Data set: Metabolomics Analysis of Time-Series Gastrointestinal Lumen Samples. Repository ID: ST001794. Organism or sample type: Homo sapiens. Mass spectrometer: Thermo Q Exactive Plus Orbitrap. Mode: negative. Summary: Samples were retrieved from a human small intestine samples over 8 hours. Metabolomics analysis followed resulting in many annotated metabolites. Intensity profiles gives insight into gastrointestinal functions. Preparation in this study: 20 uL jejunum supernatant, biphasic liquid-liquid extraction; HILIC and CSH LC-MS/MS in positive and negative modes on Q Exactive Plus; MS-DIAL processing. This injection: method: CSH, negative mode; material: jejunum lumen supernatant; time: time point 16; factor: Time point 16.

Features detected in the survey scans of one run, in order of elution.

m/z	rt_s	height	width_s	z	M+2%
213.1354	70	1.5e5	8	-	-
204.9400	70	1.2e5	8	-	-
211.0658	70	1.0e5	5	-	-
381.2301	71	2.9e5	5	-	-
564.3283	71	1.8e5	4	1	-
511.3073	71	1.5e5	3	-	-
414.8857	71	1.4e5	15	-	-
476.2760	71	6.5e5	4	1	-
262.0198	71	1.6e5	37	-	-
212.0480	71	1.5e5	3	-	-
212.1024	71	1.2e5	5	-	-
298.2455	71	1.0e5	4	-	-
370.2422	71	9.6e4	2	-	-
614.3288	72	1.6e5	2	1	-
434.8594	72	1.0e5	6	-	-
391.2237	72	1.9e5	3	-	-
213.1846	72	1.9e5	8	-	-
297.2420	73	3.9e5	9	-	-
114.9345	73	2.0e5	8	-	-
137.0258	73	3.7e5	4	-	-
374.8929	73	1.6e5	12	-	-
213.0203	73	1.3e5	12	-	-
116.9708	73	1.3e5	3	-	-
418.9114	73	8.9e4	4	-	-
218.0050	74	1.5e5	22	-	-
286.9106	74	7.4e5	17	-	-
210.9303	74	7.2e5	18	-	-
288.9075	74	3.2e5	17	-	-
497.2868	74	3.0e5	5	1	-
473.2807	74	2.9e5	7	1	-
285.1848	74	2.5e5	3	-	-
393.2928	74	1.0e5	5	-	-
290.9029	74	9.7e4	4	-	-
287.9101	74	9.6e4	11	-	-
212.9258	75	2.3e5	8	-	-
209.9330	75	1.4e5	17	-	-
211.2261	75	1.4e5	4	-	-
155.9452	75	3.5e5	35	-	-
135.0342	75	2.0e5	19	-	-
321.2090	76	4.5e5	5	1	-
546.2792	76	3.1e5	4	1	-
590.3443	76	1.4e5	4	-	-
363.2195	76	1.1e5	3	-	-
212.0202	76	8.0e5	5	-	-
713.3943	76	3.8e5	4	1	-
653.3736	76	1.6e5	3	-	-
213.1330	76	1.4e5	7	-	-
240.8693	76	1.3e5	10	-	-
689.3496	76	1.3e5	4	-	-
575.3419	76	1.3e5	3	-	-
251.2005	77	2.3e5	5	-	-
292.9445	77	2.0e5	37	-	-
425.2562	77	1.8e5	4	-	-
299.2000	77	1.5e5	4	-	-
220.0188	77	1.4e5	5	-	-
551.2969	77	1.3e5	3	-	-
238.8689	77	1.3e5	3	-	-
358.9446	77	1.1e5	6	-	-
316.9222	77	1.0e5	8	-	-
242.9841	77	8.8e4	5	-	-
351.2195	77	4.2e5	5	1	-
422.3259	77	2.8e5	4	1	-
157.0853	77	1.4e5	4	-	-
540.3280	77	1.3e5	2	-	-
299.2577	77	1.1e5	4	-	-
202.9858	77	1.5e5	10	-	-
165.0392	77	1.3e5	4	-	-
325.2160	77	1.1e5	3	-	-
233.9227	78	2.3e5	19	-	-
525.3233	78	1.8e5	4	-	-
628.3594	78	1.0e5	2	-	-
194.9046	78	9.7e4	3	-	-
393.2828	78	9.4e4	3	-	-
137.0257	79	3.9e5	7	-	-
212.0468	79	1.2e5	3	-	-
336.9083	79	1.1e5	5	-	-
237.8700	79	1.1e5	3	-	-
490.8714	79	8.6e4	2	-	-
213.0221	79	1.3e5	5	-	-
396.9289	79	1.2e5	5	-	-
223.0187	79	1.2e5	11	-	-
314.9264	80	3.2e5	18	-	-
116.9707	80	1.7e5	4	-	-
352.9275	80	9.7e4	4	-	-
469.2820	80	9.1e4	5	-	-
126.9995	81	2.4e5	16	-	-
212.0514	81	2.2e5	18	-	-
118.0281	81	1.0e5	2	-	-
260.9159	81	9.5e4	3	-	-
319.2262	82	2.3e5	2	-	-
283.1094	82	1.2e5	3	-	-
599.3179	82	6.9e5	4	1	-
657.3445	82	5.3e5	2	-	-
475.1805	82	3.9e5	2	-	-
381.2030	82	3.6e5	3	-	-
383.2186	82	3.3e5	3	-	-
604.3597	82	3.1e5	3	-	-
256.2351	82	1.9e5	5	-	-
236.9150	82	1.9e5	4	-	-
137.8242	82	1.8e5	2	-	-
